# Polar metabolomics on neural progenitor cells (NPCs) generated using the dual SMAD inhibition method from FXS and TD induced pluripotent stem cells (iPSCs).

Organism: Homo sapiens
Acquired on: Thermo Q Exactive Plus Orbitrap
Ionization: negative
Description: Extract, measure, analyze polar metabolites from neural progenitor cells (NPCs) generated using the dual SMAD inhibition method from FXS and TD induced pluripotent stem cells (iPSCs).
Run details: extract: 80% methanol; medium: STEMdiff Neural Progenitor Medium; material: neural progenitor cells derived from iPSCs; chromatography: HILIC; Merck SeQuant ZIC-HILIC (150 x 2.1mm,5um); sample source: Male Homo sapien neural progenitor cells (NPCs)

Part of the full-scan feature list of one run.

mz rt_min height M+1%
109.039 0.18 9.9e6 -
132.056 0.18 8.5e6 -
92.024 0.18 3.9e6 -
107.043 0.18 2.5e6 -
125.034 0.18 1.5e6 -
81.044 0.20 2.6e6 -
93.008 0.20 2.2e6 -
83.024 0.25 1.1e7 -
106.040 0.35 4.9e7 6
120.055 0.35 4.6e6 -
92.024 0.35 3.6e6 -
123.055 0.35 3.0e6 -
93.008 0.35 2.1e6 -
105.045 0.49 3.3e6 -
123.055 0.54 3.2e6 -
106.040 0.56 4.7e7 5
132.056 0.56 1.0e7 -
120.055 0.56 4.1e6 -
136.050 0.56 3.8e6 -
74.023 0.56 1.1e6 -
83.024 0.61 1.3e7 -
92.024 0.61 3.9e6 -
122.035 0.61 2.9e6 -
81.044 0.61 2.7e6 5
86.023 0.61 2.0e6 -
111.055 0.61 1.7e6 -
114.018 0.61 1.6e6 -
106.040 0.68 4.2e7 6
100.998 0.68 2.2e6 -
105.045 0.71 3.3e6 -
123.055 0.71 2.8e6 -
93.008 0.71 1.8e6 -
83.024 0.73 1.4e7 -
93.008 0.78 1.4e6 -
106.040 0.80 3.8e7 -
107.043 0.94 2.0e6 -
111.055 0.94 1.4e6 -
105.045 1.16 3.1e6 -
106.040 1.26 5.2e7 6
107.035 1.26 1.9e7 -
122.035 1.26 3.4e6 -
83.024 1.28 2.0e7 -
132.056 1.28 9.7e6 -
92.024 1.28 5.5e6 -
131.035 1.28 4.4e6 -
105.045 1.28 4.0e6 7
123.055 1.28 3.9e6 -
81.044 1.28 3.7e6 5
124.050 1.28 3.3e6 5
86.023 1.28 2.9e6 -
111.055 1.28 2.4e6 -
93.008 1.28 2.4e6 -
114.018 1.28 2.3e6 -
125.034 1.28 2.3e6 -
94.003 1.28 2.2e6 -
121.040 1.28 1.7e6 6
75.007 1.28 1.3e6 -
76.003 1.28 1.3e6 -
106.040 1.42 4.8e7 -
107.035 1.42 2.0e7 -
105.045 1.42 3.9e6 -
106.040 1.52 3.2e7 -
106.040 1.64 4.5e7 -
93.033 1.64 2.2e6 -
123.055 1.66 3.4e6 -
121.039 1.66 1.6e6 6
106.040 1.85 4.4e7 -
885.551 1.85 2.0e6 55
132.056 1.88 9.6e6 -
265.148 1.88 1.5e6 13
887.566 1.88 1.5e6 45
283.264 1.90 3.5e6 20
255.233 1.93 6.8e6 18
311.187 1.98 3.2e6 19
227.201 1.98 2.1e6 -
293.176 2.00 3.2e6 18
374.245 2.00 2.5e6 22
818.557 2.00 1.3e6 -
846.588 2.00 1.2e6 -
309.171 2.00 3.2e6 18
792.541 2.04 2.1e6 47
820.573 2.07 3.4e6 42
107.035 2.14 2.3e7 -
132.056 2.14 1.1e7 -
131.035 2.14 5.6e6 -
120.055 2.14 4.7e6 -
136.050 2.14 4.3e6 -
105.045 2.14 4.2e6 -
122.035 2.14 4.1e6 6
123.055 2.14 3.5e6 -
124.050 2.14 3.2e6 6
157.122 2.14 3.1e6 11
107.043 2.14 3.0e6 -
83.024 2.16 1.9e7 -
100.998 2.16 4.0e6 -
81.044 2.16 3.3e6 -
94.003 2.16 2.5e6 -
114.018 2.16 2.2e6 -
111.055 2.16 2.0e6 -
117.020 2.16 1.4e6 -
106.040 2.21 5.4e7 -
143.107 2.21 4.2e6 10
132.056 2.30 7.7e6 -
107.043 2.30 1.9e6 -
107.035 2.35 1.4e7 -
93.033 2.40 2.2e6 -
297.134 2.44 2.0e7 16
129.055 2.44 8.7e6 7
115.075 2.44 1.3e6 -
83.024 2.47 1.3e7 -
145.051 2.47 8.7e6 -
120.055 2.47 4.0e6 -
135.044 2.51 1.6e6 -
136.050 2.54 3.6e6 -
107.035 2.56 2.1e7 -
105.045 2.56 4.2e6 -
123.055 2.56 2.9e6 -
100.998 2.56 1.9e6 -
92.024 2.63 4.0e6 -
124.050 2.66 2.8e6 -
114.018 2.78 2.0e6 -
123.055 2.80 3.1e6 -
105.045 2.82 3.8e6 -
83.024 2.85 1.4e7 -
122.035 2.85 3.6e6 -
454.318 2.85 2.0e6 28
106.040 2.97 4.6e7 -
107.035 3.01 2.6e7 -
105.045 3.01 5.4e6 -
92.024 3.01 5.0e6 -
136.050 3.01 4.5e6 -
123.055 3.01 4.2e6 -
81.044 3.01 3.9e6 6
111.055 3.01 2.1e6 -
114.018 3.01 2.1e6 -
117.020 3.01 1.1e6 -
190.054 3.06 3.1e6 -
353.049 3.14 1.4e6 20
122.035 3.18 4.5e6 -
90.008 3.18 2.5e6 -
100.998 3.18 2.2e6 -
116.024 3.18 1.6e6 -
120.019 3.18 1.3e6 -
109.039 3.20 1.6e7 -
91.029 3.20 1.0e7 -
92.024 3.20 6.2e6 5
121.051 3.20 4.7e6 -
81.044 3.20 4.4e6 -
123.055 3.20 4.3e6 -
124.050 3.20 3.9e6 7
107.043 3.20 3.6e6 -
86.023 3.20 3.0e6 -
108.019 3.20 2.9e6 -
93.008 3.20 2.7e6 -
111.055 3.20 2.6e6 -
138.066 3.20 2.5e6 -
114.018 3.20 2.2e6 -
108.055 3.20 1.9e6 -
135.030 3.20 1.5e6 -
152.045 3.20 1.4e6 -
117.020 3.20 1.4e6 -
191.057 3.20 1.2e6 -
188.057 3.20 1.1e6 -
121.028 3.25 1.9e6 -
183.066 3.42 1.2e6 -
107.035 3.44 2.3e7 -
83.024 3.44 1.3e7 -
131.035 3.44 5.7e6 7
105.045 3.44 5.1e6 -
133.051 3.44 3.9e6 -
210.078 3.44 1.3e6 10
214.073 3.44 1.2e6 10
81.044 3.49 3.6e6 5
86.023 3.61 2.5e6 -
107.035 3.63 2.1e7 -
81.044 3.63 3.5e6 -
93.033 3.63 2.2e6 -
168.066 3.73 1.5e6 -
83.024 3.75 1.3e7 -
123.055 3.77 3.4e6 -
82.040 3.77 3.1e6 -
107.043 3.77 2.5e6 -
83.024 3.87 1.2e7 -
93.033 3.92 2.2e6 -
106.040 3.94 5.4e7 -
105.045 3.94 4.9e6 -
121.051 3.94 4.2e6 -
92.024 4.01 4.8e6 6
123.055 4.01 3.5e6 -
107.043 4.01 2.8e6 -
106.040 4.08 5.5e7 5
105.045 4.11 4.6e6 9
124.050 4.11 2.9e6 -
147.030 4.11 1.2e6 -
87.007 4.13 1.8e6 -
92.024 4.20 5.9e6 -
81.044 4.20 4.0e6 6
82.040 4.20 3.4e6 -
99.019 4.20 3.1e6 -
86.023 4.20 2.5e6 -
